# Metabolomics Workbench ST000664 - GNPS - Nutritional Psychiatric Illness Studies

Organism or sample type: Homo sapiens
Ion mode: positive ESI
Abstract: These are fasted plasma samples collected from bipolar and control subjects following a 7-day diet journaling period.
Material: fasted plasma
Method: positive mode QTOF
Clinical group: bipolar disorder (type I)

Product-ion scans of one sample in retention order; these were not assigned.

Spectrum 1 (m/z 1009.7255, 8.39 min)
184.0736 [121]
815.6949 [1000]
1009.7234 [221]

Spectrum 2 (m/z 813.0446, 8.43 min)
264.2688 [259]
614.6199 [140]
632.6310 [487]
650.6416 [62]
794.6827 [1000]

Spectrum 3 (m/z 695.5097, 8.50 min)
295.1933 [118]
313.2036 [26]
323.2254 [171]
341.2378 [29]
351.2198 [18]
379.2503 [20]
579.4666 [20]
580.5320 [282]
635.4871 [425]
653.4995 [18]
695.5096 [1000]

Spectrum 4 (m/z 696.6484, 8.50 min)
83.0875 [21]
100.1132 [383]
295.1964 [25]
296.1979 [27]
323.2241 [51]
324.2303 [43]
341.2334 [21]
581.5359 [65]
635.4762 [16]
636.4954 [206]
696.6430 [1000]

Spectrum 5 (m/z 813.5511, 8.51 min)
184.0731 [580]
217.0177 [688]
264.2686 [55]
615.6158 [43]
619.5223 [1000]
633.6336 [138]
795.6852 [353]
813.5409 [204]

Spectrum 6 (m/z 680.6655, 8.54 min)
59.0632 [154]
264.2703 [17]
381.2995 [37]
383.3167 [66]
407.3136 [65]
409.3295 [34]
435.3529 [6]
463.3701 [9]
495.2624 [25]
547.4745 [16]
551.3130 [6]
551.3309 [9]
575.4968 [66]
586.5784 [11]
604.6041 [46]
607.3858 [30]
620.5279 [13]
622.6075 [15]
663.4512 [80]
678.4796 [10]
680.6608 [1000]

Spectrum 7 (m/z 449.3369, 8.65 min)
59.0630 [900]
116.9663 [90]
195.0361 [385]
196.0411 [224]
254.0945 [89]
255.1089 [233]
373.0648 [188]
388.9758 [55]
428.3397 [144]
449.3319 [1000]

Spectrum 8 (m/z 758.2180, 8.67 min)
147.0655 [17]
184.0728 [101]
207.0304 [10]
221.0832 [34]
281.0503 [150]
295.1016 [10]
299.0592 [17]
324.9880 [6]
326.9665 [13]
341.0179 [74]
355.0676 [54]
359.0276 [8]
415.0362 [62]
429.0880 [89]
474.9995 [9]
503.1077 [112]
698.4785 [6]
758.2175 [1000]

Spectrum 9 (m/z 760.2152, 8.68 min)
147.0654 [13]
184.0733 [113]
185.0739 [10]
207.0331 [10]
221.0844 [19]
222.0864 [11]
223.0825 [11]
267.0012 [7]
281.0505 [79]
282.0505 [33]
283.0479 [39]
299.0582 [7]
341.0166 [30]
342.0160 [18]
343.0193 [21]
355.0663 [31]
356.0678 [18]
357.0675 [24]
371.0516 [45]
372.0539 [29]
372.0720 [12]
415.0280 [24]
416.0360 [15]
417.0343 [34]
429.0708 [8]
429.0868 [17]
430.0865 [19]
430.3328 [8]
431.0848 [42]
503.0923 [12]
503.1089 [23]
504.1016 [18]
505.1028 [88]
565.1012 [10]
566.0755 [25]
760.2167 [1000]

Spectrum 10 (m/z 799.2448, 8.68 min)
217.0174 [522]
411.0453 [1000]
587.0571 [68]
605.0706 [339]
799.2461 [362]

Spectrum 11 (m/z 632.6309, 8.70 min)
263.2573 [19]
266.2841 [127]
268.3000 [11]
284.2940 [32]
366.3689 [9]
430.3801 [9]
597.5556 [98]
614.6198 [204]
615.5540 [10]
632.6259 [1000]

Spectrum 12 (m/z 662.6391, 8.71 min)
264.2683 [88]
278.2838 [316]
626.6191 [91]
644.6289 [1000]
662.6393 [269]

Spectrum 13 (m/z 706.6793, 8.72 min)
59.0629 [111]
184.0753 [14]
262.2536 [11]
333.2776 [30]
339.2885 [26]
359.2982 [6]
367.3299 [12]
385.3454 [97]
407.3149 [24]
409.3300 [32]
411.3435 [12]
433.3297 [28]
435.3475 [8]
461.3573 [13]
547.4675 [45]
547.4988 [5]
573.4832 [14]
601.5144 [18]
607.6074 [5]
621.5241 [6]
629.5443 [9]
630.6120 [50]
633.5404 [25]
647.5336 [6]
648.6176 [14]
648.6537 [7]
671.5598 [34]
689.5702 [42]
706.6769 [1000]

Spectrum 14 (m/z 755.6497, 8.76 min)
59.0638 [75]
295.1935 [10]
429.3636 [17]
453.5245 [10]
454.3542 [20]
481.3893 [13]
572.4659 [13]
580.5225 [22]
635.4815 [44]
635.5090 [9]
640.5799 [7]
650.6450 [7]
670.5886 [7]
670.6112 [37]
673.6216 [19]
693.4450 [17]
695.5077 [162]
695.5482 [17]
695.5930 [7]
696.5164 [26]
697.6083 [8]
753.2100 [7]
755.6434 [1000]

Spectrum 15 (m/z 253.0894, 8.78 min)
59.0633 [403]
116.9683 [606]
134.9790 [59]
195.0359 [1000]
253.0899 [122]

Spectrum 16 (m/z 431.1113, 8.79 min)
116.9679 [171]
195.0356 [641]
237.0826 [1000]
431.1114 [98]

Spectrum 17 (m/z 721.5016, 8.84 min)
59.0625 [168]
97.0749 [42]
100.1112 [43]
335.2172 [98]
369.3399 [162]
369.3690 [103]
370.3413 [62]
370.3554 [340]
424.3678 [44]
425.3598 [88]
451.2245 [102]
574.5943 [103]
579.5352 [116]
580.5112 [77]
580.5392 [284]
604.6036 [145]
606.5608 [53]
646.4854 [109]
648.5515 [1000]
686.5848 [42]
704.5955 [57]
719.2175 [57]

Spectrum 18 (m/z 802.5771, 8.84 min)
184.0724 [296]
267.2675 [102]
341.3044 [527]
359.3143 [636]
427.2488 [1000]
483.3828 [209]
785.5588 [142]
802.5801 [244]

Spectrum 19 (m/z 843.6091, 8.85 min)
184.0730 [905]
217.0181 [282]
218.0198 [91]
647.5516 [47]
648.5577 [114]
649.5602 [403]
723.5362 [76]
785.5829 [43]
825.7117 [40]
843.5978 [1000]

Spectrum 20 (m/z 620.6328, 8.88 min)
266.2840 [216]
284.2914 [30]
354.3720 [64]
602.6190 [273]
607.5501 [20]
607.5753 [14]
620.6317 [1000]

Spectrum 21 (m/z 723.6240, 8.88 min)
323.2252 [608]
341.2349 [105]
379.2531 [73]
397.2613 [54]
607.4813 [43]
663.5181 [1000]
706.4974 [80]

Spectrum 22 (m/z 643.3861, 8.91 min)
341.3045 [405]
342.3083 [387]
606.6161 [43]
607.5633 [229]
608.5648 [1000]
610.1841 [74]
626.5762 [62]

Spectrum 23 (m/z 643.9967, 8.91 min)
341.3050 [265]
342.3089 [292]
608.5650 [1000]
609.5775 [97]

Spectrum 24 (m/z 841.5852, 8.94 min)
217.0178 [562]
647.5547 [1000]
841.5784 [854]

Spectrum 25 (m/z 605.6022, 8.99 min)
217.0182 [1000]
218.0234 [160]
411.0475 [740]
412.0475 [252]
587.5825 [72]

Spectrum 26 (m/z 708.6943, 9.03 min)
59.0637 [150]
264.2682 [13]
361.3093 [7]
407.3147 [10]
409.3334 [46]
411.3474 [55]
435.3469 [72]
437.3608 [18]
463.3767 [12]
521.4489 [9]
549.4875 [80]
575.5021 [55]
603.5316 [24]
632.6320 [48]
648.5648 [9]
649.5656 [8]
650.6409 [13]
691.5887 [12]
708.6944 [1000]

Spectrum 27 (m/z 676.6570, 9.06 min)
262.2534 [176]
264.2674 [48]
290.2858 [135]
640.6334 [111]
658.6462 [1000]
676.6478 [954]

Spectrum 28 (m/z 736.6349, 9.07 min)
59.0637 [130]
179.0003 [222]
184.0690 [40]
194.9961 [83]
362.3125 [61]
431.2842 [321]
435.3399 [66]
436.3478 [175]
437.3542 [152]
438.3651 [158]
439.3665 [84]
439.3868 [53]
440.3843 [77]
441.3864 [76]
449.2898 [112]
462.3624 [42]
463.3748 [100]
464.3782 [61]
466.4044 [50]
519.4407 [59]
549.4763 [106]
575.5015 [57]
593.3781 [71]
603.5250 [176]
634.6251 [84]
635.6723 [65]
637.6569 [46]
663.4981 [46]
683.5303 [61]
683.5692 [76]
701.5711 [1000]
719.5151 [560]
719.5851 [423]

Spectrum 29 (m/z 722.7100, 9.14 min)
59.0633 [117]
278.2853 [6]
369.3531 [11]
398.2758 [5]
423.3503 [6]
425.3647 [20]
449.3609 [13]
477.3911 [6]
561.4818 [9]
575.5023 [15]
607.5693 [13]
646.6453 [34]
664.6536 [7]
704.6902 [7]
705.4941 [14]
722.7111 [1000]

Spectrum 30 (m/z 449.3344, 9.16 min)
59.0637 [941]
116.9704 [41]
195.0365 [98]
196.0398 [128]
197.0392 [43]
253.0868 [110]
255.0933 [57]
360.9520 [41]
449.3411 [1000]
